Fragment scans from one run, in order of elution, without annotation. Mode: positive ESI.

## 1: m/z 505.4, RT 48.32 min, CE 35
mz,intensity
257.1,25
271.3,100
340.1,4
343.1,4
351.2,4
402.5,3
404.1,4
415.4,4
416.1,4
417.0,8
423.9,3
426.8,5
438.1,7
444.8,4
459.1,22
460.2,7
461.3,3
462.8,7
474.3,5
480.9,15
482.1,4
484.2,3
485.3,6
486.1,7
487.0,12
488.3,6
489.4,5
495.8,4

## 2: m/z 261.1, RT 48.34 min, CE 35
mz,intensity
97.3,7
98.1,84
99.2,7
118.1,6
122.0,3
124.1,5
127.3,3
130.0,3
134.1,4
140.2,11
144.1,5
145.0,5
173.4,3
186.1,4
204.2,12
214.7,9
216.6,4
217.3,11
218.8,15
220.0,5
221.1,6
225.3,6
240.3,11
241.1,5
242.1,40
243.2,15
244.3,13
261.2,100

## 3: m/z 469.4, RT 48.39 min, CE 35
mz,intensity
235.3,100
237.0,13
297.1,24
311.2,9
380.3,19
381.0,9
381.7,12
389.0,8
409.1,9
421.3,18
423.1,22
424.2,17
425.1,25
426.9,48
427.7,34
428.9,27
429.9,11
432.4,10
433.1,11
439.0,18
440.7,10
450.1,27
451.3,38
452.2,61
453.3,23
454.9,21
455.7,10
459.0,22

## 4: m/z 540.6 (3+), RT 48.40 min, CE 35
mz,intensity
453.6,4
491.3,24
497.7,4
498.4,4
509.7,22
525.6,11
555.1,3
626.3,4
679.9,6
736.2,100
737.1,94

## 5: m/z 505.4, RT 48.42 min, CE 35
mz,intensity
257.2,5
271.2,100
329.2,3
343.1,4
416.1,8
417.3,10
418.0,4
426.9,3
432.6,3
438.0,4
444.7,6
458.5,9
459.3,28
460.3,6
462.4,4
463.6,3
468.4,4
474.3,3
477.1,5
480.4,5
481.0,13
482.2,4
483.4,5
485.3,10
486.3,8
487.3,12
488.3,4
489.2,5

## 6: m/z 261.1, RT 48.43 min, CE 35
mz,intensity
98.0,96
99.0,6
122.1,4
126.3,5
140.1,10
144.1,6
177.0,3
186.1,3
204.3,4
206.3,4
214.1,4
215.0,8
216.5,4
218.8,24
220.1,8
220.9,6
226.1,4
239.0,4
239.8,4
242.2,28
243.3,20
244.3,8
250.1,4
261.1,100

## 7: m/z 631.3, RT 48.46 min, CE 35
mz,intensity
508.2,4
509.5,8
510.2,100
511.2,27
599.1,22
600.3,8

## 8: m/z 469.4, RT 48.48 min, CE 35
mz,intensity
235.3,95
236.9,25
297.2,28
304.2,22
323.7,19
380.1,28
382.0,28
389.2,19
413.2,21
421.3,41
422.1,53
423.0,53
424.0,21
425.0,67
426.2,42
427.0,55
427.9,40
429.0,86
431.8,27
441.4,32
443.2,20
446.4,23
450.0,59
451.4,100
452.3,47
453.2,25
458.8,35
460.0,42

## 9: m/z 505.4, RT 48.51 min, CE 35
mz,intensity
177.3,6
257.2,97
258.1,19
271.3,100
303.2,10
313.1,10
325.1,6
373.8,7
401.3,7
408.1,10
416.2,25
417.3,11
438.1,7
457.9,8
459.1,49
460.1,18
461.0,9
461.8,7
462.7,10
463.4,8
464.6,10
468.9,9
480.9,14
486.2,18
487.1,30
488.2,8
489.6,9
496.8,7

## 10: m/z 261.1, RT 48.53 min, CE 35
mz,intensity
98.1,100
100.1,4
134.1,10
140.1,13
143.9,6
162.0,4
172.9,4
186.0,4
204.2,12
214.1,5
215.0,4
216.0,7
217.2,9
219.0,24
220.0,13
221.0,6
225.2,4
227.0,4
236.6,6
239.4,8
240.3,5
241.0,6
242.2,26
243.0,12
244.2,29
245.0,6
252.7,6
261.2,92

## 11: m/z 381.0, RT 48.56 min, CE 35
mz,intensity
311.3,9
312.0,100
313.0,12
314.0,9

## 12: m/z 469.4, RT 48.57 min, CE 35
mz,intensity
235.2,100
237.1,10
297.3,13
311.1,13
375.2,9
379.8,22
380.9,15
381.9,9
411.1,11
420.8,8
422.2,21
423.2,9
424.1,8
425.3,14
427.0,26
428.2,17
429.3,25
431.2,10
432.1,11
435.0,30
446.9,10
449.0,14
450.1,8
450.8,26
452.0,22
453.0,93
459.0,8
459.8,9

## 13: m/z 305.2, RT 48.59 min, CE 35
mz,intensity
145.0,14
215.2,4
216.6,16
218.2,5
258.2,6
259.2,10
260.1,6
262.2,5
263.0,5
264.1,6
265.2,6
269.1,11
282.6,5
284.7,3
286.1,7
287.1,6
288.2,14
289.1,100
295.7,4
305.1,8

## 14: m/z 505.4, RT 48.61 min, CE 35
mz,intensity
177.2,4
257.1,100
258.1,13
271.2,48
384.9,6
416.1,5
417.0,5
419.0,13
459.0,9
460.2,5
461.1,3
462.9,3
469.0,4
486.3,4
487.1,7
488.1,6
494.9,3

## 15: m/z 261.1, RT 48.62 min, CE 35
mz,intensity
97.0,2
98.1,81
122.1,3
129.1,3
134.0,8
140.2,13
144.1,5
162.1,3
163.0,6
177.2,3
185.8,7
201.3,4
204.0,9
205.1,4
214.0,2
214.8,4
216.2,3
217.1,5
219.0,23
219.9,8
221.0,9
232.1,4
239.8,18
242.1,23
243.1,9
244.1,10
261.1,100

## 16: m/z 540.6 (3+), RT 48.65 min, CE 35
mz,intensity
481.9,3
491.3,27
497.9,7
509.7,14
525.5,9
582.9,4
626.3,4
679.8,5
680.5,5
736.3,100
737.0,79

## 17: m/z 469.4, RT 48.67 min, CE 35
mz,intensity
215.1,19
235.2,100
297.2,12
336.4,9
380.0,13
381.2,11
382.4,16
387.9,10
407.3,10
413.1,9
419.5,10
420.1,9
421.9,12
422.9,27
424.1,14
425.3,20
426.8,17
427.6,23
428.8,28
429.5,12
435.3,60
448.1,9
450.0,22
451.2,43
452.1,30
453.2,100
459.3,10
460.4,16

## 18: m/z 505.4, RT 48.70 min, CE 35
mz,intensity
177.2,4
257.1,100
258.2,14
271.2,99
384.9,4
407.2,4
408.3,11
416.3,4
419.1,9
457.8,4
459.1,18
460.2,7
461.1,8
462.9,4
467.9,3
468.9,3
481.2,5
485.5,5
486.3,5
487.0,10
489.1,4
490.4,4

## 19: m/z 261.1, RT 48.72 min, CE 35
mz,intensity
98.1,90
99.0,6
124.1,3
126.1,6
127.1,4
134.1,5
140.1,9
144.2,3
180.4,4
186.0,4
187.0,5
204.2,16
214.1,10
215.0,4
215.9,4
217.0,7
219.0,15
220.4,4
228.0,3
239.2,10
240.3,7
242.3,23
243.2,8
244.3,10
261.1,100

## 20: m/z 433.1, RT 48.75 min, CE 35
mz,intensity
287.1,100
288.1,16

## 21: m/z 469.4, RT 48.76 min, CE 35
mz,intensity
203.2,16
215.2,28
235.2,61
297.2,45
311.2,15
333.0,13
368.9,17
380.9,20
381.9,22
388.8,14
407.4,20
413.0,15
421.9,24
422.8,34
424.1,35
425.2,86
426.1,31
427.1,63
428.4,49
429.3,42
435.1,83
444.1,14
450.0,52
451.2,73
452.4,79
453.2,100
454.4,25
459.2,38

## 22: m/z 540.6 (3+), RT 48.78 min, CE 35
mz,intensity
482.1,4
491.4,22
497.9,6
509.8,17
525.6,8
582.9,4
680.0,10
736.4,100
737.0,73

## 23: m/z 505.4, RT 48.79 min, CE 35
mz,intensity
257.0,22
258.2,4
271.3,100
355.2,3
372.8,6
374.1,3
385.0,4
408.5,4
415.9,7
417.0,8
418.8,4
423.3,3
427.1,3
441.0,3
445.1,3
457.9,5
459.0,22
460.3,7
461.0,5
463.0,3
463.8,5
468.0,4
484.8,3
485.7,5
487.0,10
488.0,5
495.3,6

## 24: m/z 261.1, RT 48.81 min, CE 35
mz,intensity
98.0,68
122.5,4
124.2,5
126.1,4
127.0,5
128.2,3
140.2,7
145.3,6
179.3,3
186.0,3
188.4,3
191.1,3
203.3,3
204.1,12
205.0,4
208.3,3
214.5,6
219.0,27
220.0,7
221.1,9
224.3,3
239.4,8
240.3,13
242.2,41
243.3,16
244.2,10
253.2,3
261.1,100

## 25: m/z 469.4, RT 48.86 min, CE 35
mz,intensity
235.3,40
237.0,18
297.2,29
310.9,21
328.9,16
343.1,26
345.5,20
352.4,16
380.3,70
381.4,15
382.1,34
383.0,20
393.1,31
421.7,30
422.7,31
424.0,44
425.2,57
427.0,51
428.0,24
429.1,53
435.3,18
446.7,21
450.4,42
451.3,21
452.2,45
453.0,100
458.9,32
459.8,29

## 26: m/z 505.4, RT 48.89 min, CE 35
mz,intensity
257.3,5
271.2,56
284.2,6
293.4,14
314.3,4
353.2,4
395.5,4
408.1,4
417.2,100
418.1,6
438.0,9
459.2,14
460.0,4
462.7,5
463.5,6
468.0,4
475.4,4
480.9,8
486.2,6
487.1,9
488.0,4
495.0,4

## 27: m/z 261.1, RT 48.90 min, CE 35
mz,intensity
98.1,74
99.1,3
100.2,3
109.1,3
126.0,3
127.1,3
140.1,11
140.8,2
142.2,2
144.1,4
145.1,5
204.3,11
206.7,5
214.3,3
215.0,9
217.2,5
218.1,2
218.9,7
220.0,8
220.9,10
225.0,2
240.3,3
241.1,7
242.1,13
243.1,12
244.1,12
245.0,3
261.2,100

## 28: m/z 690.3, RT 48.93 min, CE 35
mz,intensity
275.3,5
310.3,5
328.2,66
382.9,4
390.3,19
408.2,34
425.9,100
503.9,4
522.2,25
527.3,4
532.2,9
540.1,50
557.2,9
557.9,70
597.3,4
629.2,9
630.7,6
644.4,4
651.0,6
653.6,7
654.2,7
656.4,4
657.2,8
658.3,5
670.7,5
671.4,10
672.1,14
675.1,4

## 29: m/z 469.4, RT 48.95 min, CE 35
mz,intensity
233.2,7
235.2,100
237.0,5
297.1,10
301.3,6
335.1,11
353.2,6
364.2,19
365.2,7
380.1,11
381.3,12
382.2,17
387.5,6
392.9,8
402.0,7
423.1,8
424.3,19
425.1,14
427.2,17
428.0,12
429.1,9
445.8,6
449.7,11
450.8,21
452.2,10
452.9,20
454.2,8
459.1,7

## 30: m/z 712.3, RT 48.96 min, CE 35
mz,intensity
287.2,3
305.1,25
350.2,8
412.4,3
430.3,18
431.3,5
432.3,7
448.2,54
449.2,11
482.3,4
562.2,3
579.3,9
580.3,100
581.3,25
582.4,3
596.7,6
597.5,28
598.4,10
614.2,24
615.2,9
694.3,18
695.3,5

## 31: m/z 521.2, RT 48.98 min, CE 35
mz,intensity
272.2,4
297.2,30
315.0,13
339.1,27
343.3,3
363.2,4
381.2,22
423.0,4
440.9,4
445.6,5
467.0,20
484.9,100
501.4,3
502.3,9
503.0,49
504.3,4

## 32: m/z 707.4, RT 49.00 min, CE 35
mz,intensity
310.1,9
314.2,14
328.1,100
350.2,3
368.0,4
390.2,23
408.1,56
425.5,23
426.2,97
442.2,6
522.1,17
540.0,38
557.1,8
557.9,47
671.9,6
675.2,5
689.1,6
689.9,6

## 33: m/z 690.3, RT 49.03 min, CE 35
mz,intensity
275.2,5
310.2,8
314.1,6
328.2,75
372.4,4
390.3,25
408.2,52
426.0,100
486.4,4
504.1,7
522.2,29
532.3,7
533.3,4
540.0,61
557.7,76
582.9,3
629.2,6
654.1,18
656.4,4
657.2,22
658.2,3
659.3,4
670.0,3
671.1,10
671.9,19
673.3,4

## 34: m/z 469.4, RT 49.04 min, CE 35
mz,intensity
235.2,100
289.2,13
297.2,35
335.1,21
336.3,12
364.2,48
365.2,13
380.3,15
381.3,26
382.3,38
407.3,20
414.1,13
418.4,16
423.2,18
424.1,25
425.1,26
427.0,25
428.1,11
432.8,11
440.0,18
444.9,11
445.8,16
449.4,13
450.1,68
451.2,17
452.2,24
453.1,30
459.3,26

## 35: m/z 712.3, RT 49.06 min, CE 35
mz,intensity
305.1,35
306.2,6
333.2,3
350.3,7
412.3,3
430.3,18
431.3,5
432.3,6
448.3,49
449.3,8
482.4,4
579.2,7
580.3,100
581.3,22
582.5,4
596.6,6
597.3,25
598.4,8
614.2,22
615.4,7
694.1,21
695.2,6

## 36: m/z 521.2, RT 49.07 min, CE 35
mz,intensity
297.1,28
315.1,13
339.1,33
363.2,5
381.2,18
440.9,4
467.0,18
485.0,100
502.3,8
502.9,52

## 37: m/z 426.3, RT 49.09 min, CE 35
mz,intensity
275.3,5
328.2,9
368.1,26
390.2,14
408.1,100
409.1,3

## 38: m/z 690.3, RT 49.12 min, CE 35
mz,intensity
328.1,68
390.2,22
408.3,30
423.4,7
425.9,100
504.3,6
522.1,26
532.3,10
540.0,74
549.2,6
557.2,10
557.9,78
582.9,6
589.2,8
625.2,7
635.8,7
643.3,11
645.4,6
647.2,8
654.3,9
656.3,20
657.1,47
658.1,14
669.0,8
670.4,6
671.3,17
672.1,26
673.3,10

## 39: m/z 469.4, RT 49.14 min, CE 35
mz,intensity
235.2,100
237.1,19
270.3,15
297.0,19
364.1,25
365.2,19
368.5,24
381.2,58
382.2,50
383.3,26
413.1,15
421.7,20
423.1,25
423.9,27
425.1,41
426.4,18
427.0,31
428.3,36
429.4,34
430.6,20
432.7,37
444.3,15
449.2,25
450.0,55
451.1,61
452.3,54
453.3,22
459.2,62

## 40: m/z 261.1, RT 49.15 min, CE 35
mz,intensity
98.1,91
99.2,12
100.0,5
140.1,8
142.1,3
144.2,8
184.9,5
186.0,6
204.3,10
214.1,4
215.1,10
218.9,25
220.1,9
221.0,12
225.0,4
236.8,3
239.3,4
240.5,9
241.6,8
242.3,23
243.2,13
244.1,15
245.1,4
261.3,100

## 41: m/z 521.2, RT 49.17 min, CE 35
mz,intensity
297.1,25
315.0,15
339.2,24
363.2,6
381.2,18
423.0,3
441.0,3
449.1,4
466.9,19
479.0,3
485.1,100
502.4,8
503.0,43
504.1,4

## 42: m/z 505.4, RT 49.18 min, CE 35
mz,intensity
257.2,3
271.2,11
328.1,4
416.3,100
417.3,22
418.2,3
459.1,3
486.1,5

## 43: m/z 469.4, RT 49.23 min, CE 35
mz,intensity
235.2,100
297.2,16
303.0,19
364.1,14
379.4,14
381.5,11
382.3,19
386.8,12
407.3,14
411.7,12
421.6,19
422.5,18
423.7,14
425.2,21
426.2,12
427.2,26
428.1,14
428.9,31
442.3,13
444.7,20
446.7,22
448.1,14
450.2,34
451.1,24
452.2,31
453.2,16
459.2,20
460.1,23

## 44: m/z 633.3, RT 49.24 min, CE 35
mz,intensity
460.2,8
461.1,4
478.1,5
510.2,75
511.2,19
599.2,4
601.2,100
602.3,30

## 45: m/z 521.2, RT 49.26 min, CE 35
mz,intensity
297.1,28
315.1,16
339.1,30
363.2,6
381.2,23
466.9,16
485.0,100
503.0,30

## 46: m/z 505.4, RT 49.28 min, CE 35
mz,intensity
203.2,7
257.2,4
271.1,14
292.4,4
297.3,3
328.2,5
416.1,100
416.8,52
417.8,7
423.0,3
459.3,7
468.0,5
485.9,14
487.0,6
496.3,3

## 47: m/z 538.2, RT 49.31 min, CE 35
mz,intensity
297.1,38
298.1,5
315.0,21
339.1,29
340.2,5
363.0,4
381.2,19
382.2,4
423.1,3
467.0,27
468.0,5
485.0,100
486.0,16
502.9,38
504.1,5
519.1,4
520.8,69
521.9,9

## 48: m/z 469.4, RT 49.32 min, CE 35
mz,intensity
235.2,100
237.1,12
297.2,15
301.7,11
303.3,42
304.2,11
305.2,11
336.2,15
364.2,23
379.6,12
382.2,17
406.4,11
407.2,12
411.9,15
413.3,10
422.0,20
423.2,14
425.2,39
427.1,22
428.0,19
429.0,20
430.2,14
450.1,59
451.3,59
452.4,45
453.3,22
454.0,11
458.6,19

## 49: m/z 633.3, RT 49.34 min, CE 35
mz,intensity
460.3,9
461.2,4
478.1,4
510.2,66
511.3,20
601.1,100
602.3,32

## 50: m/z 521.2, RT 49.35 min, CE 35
mz,intensity
297.1,28
315.0,15
339.1,31
363.2,7
381.2,31
466.9,17
485.0,100
502.9,31

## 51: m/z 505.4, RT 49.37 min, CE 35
mz,intensity
203.2,26
204.3,7
257.2,5
271.3,28
283.2,5
292.4,8
298.0,7
328.3,13
382.2,6
385.7,7
398.6,6
408.3,5
416.1,100
416.9,78
417.8,7
444.4,5
459.2,33
460.3,12
461.3,8
463.4,5
464.5,6
467.9,9
469.1,20
485.6,15
486.3,18
487.1,30
488.3,7
495.3,6

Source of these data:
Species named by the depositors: Lotus japonicus
Acquired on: LTQ-FT (Thermo Fisher Scientific)
This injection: ecotype: MG-20; tissue: leaf; organism: Lotus japonicus
Data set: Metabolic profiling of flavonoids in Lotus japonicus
